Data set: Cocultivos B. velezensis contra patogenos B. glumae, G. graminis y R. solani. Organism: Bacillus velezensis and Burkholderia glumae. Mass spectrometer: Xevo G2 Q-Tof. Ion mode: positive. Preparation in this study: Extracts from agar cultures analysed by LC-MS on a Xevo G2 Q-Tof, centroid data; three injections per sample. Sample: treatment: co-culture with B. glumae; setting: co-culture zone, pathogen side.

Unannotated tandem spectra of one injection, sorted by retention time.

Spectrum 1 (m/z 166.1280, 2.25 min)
79.059 15
80.050 56
81.060 7
92.054 9
93.060 12
94.068 82
95.077 12
96.080 16
107.077 6
108.084 100
109.009 9
109.086 8
122.099 46
135.016 12

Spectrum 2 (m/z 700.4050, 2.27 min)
196.137 12
209.127 21
211.112 9
225.166 10
227.141 41
229.160 100
230.164 15
237.128 36
255.140 29
273.167 11
313.216 37
314.218 9
324.208 10
341.214 19

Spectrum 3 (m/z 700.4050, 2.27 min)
126.094 36
154.092 13
193.104 15
196.140 17
209.132 19
212.167 12
227.143 83
229.159 100
237.126 55
255.135 22
323.197 23
338.176 15
341.217 17
473.249 15

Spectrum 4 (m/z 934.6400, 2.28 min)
422.373 3
462.372 13
463.384 5
463.858 1
609.338 1
610.345 2
678.506 19
679.495 2
680.482 2
821.557 10
821.592 2
822.555 2
890.667 2
934.644 100

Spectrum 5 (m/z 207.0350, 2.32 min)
79.058 18
80.053 19
91.057 12
94.067 79
95.075 53
96.083 62
107.089 13
108.084 100
122.098 89
123.106 41
124.111 32
134.099 34
148.116 22
166.126 82

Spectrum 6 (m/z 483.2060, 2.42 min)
142.062 8
144.084 6
145.010 8
172.114 17
184.121 9
189.035 7
210.784 9
214.125 19
221.132 10
288.057 9
353.192 8
367.149 15
369.235 7
483.203 100

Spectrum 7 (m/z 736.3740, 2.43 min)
281.130 4
339.127 4
379.167 10
380.169 7
480.233 14
481.237 4
526.236 32
527.238 11
622.306 4
623.291 100
624.296 34
625.297 7
631.416 4
736.377 64

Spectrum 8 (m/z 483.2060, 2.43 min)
83.087 7
95.064 7
98.065 7
117.062 9
186.080 6
186.128 10
195.160 8
198.130 6
206.113 8
253.119 12
280.236 12
331.231 11
394.748 6
483.208 100

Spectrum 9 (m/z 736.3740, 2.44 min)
281.127 3
290.108 3
379.172 10
380.172 3
480.231 27
481.238 8
508.228 4
526.240 26
527.242 9
622.309 5
623.293 100
624.297 32
625.305 6
736.376 71

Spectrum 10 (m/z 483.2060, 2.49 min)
129.073 3
153.071 3
154.081 3
155.088 3
156.142 3
174.132 11
191.084 3
214.134 4
238.172 3
249.146 4
365.826 5
387.790 3
425.795 5
483.203 100

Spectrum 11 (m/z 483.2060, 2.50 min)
79.050 9
81.074 6
152.110 6
153.072 13
155.092 6
156.099 12
166.074 7
173.113 6
179.083 7
197.136 6
217.103 8
221.106 8
239.115 7
483.205 100

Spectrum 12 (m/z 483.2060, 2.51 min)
141.075 18
154.078 15
157.102 18
167.087 20
174.132 34
179.092 18
181.104 43
183.120 25
191.084 21
195.121 16
207.121 13
234.993 13
425.793 25
483.200 100
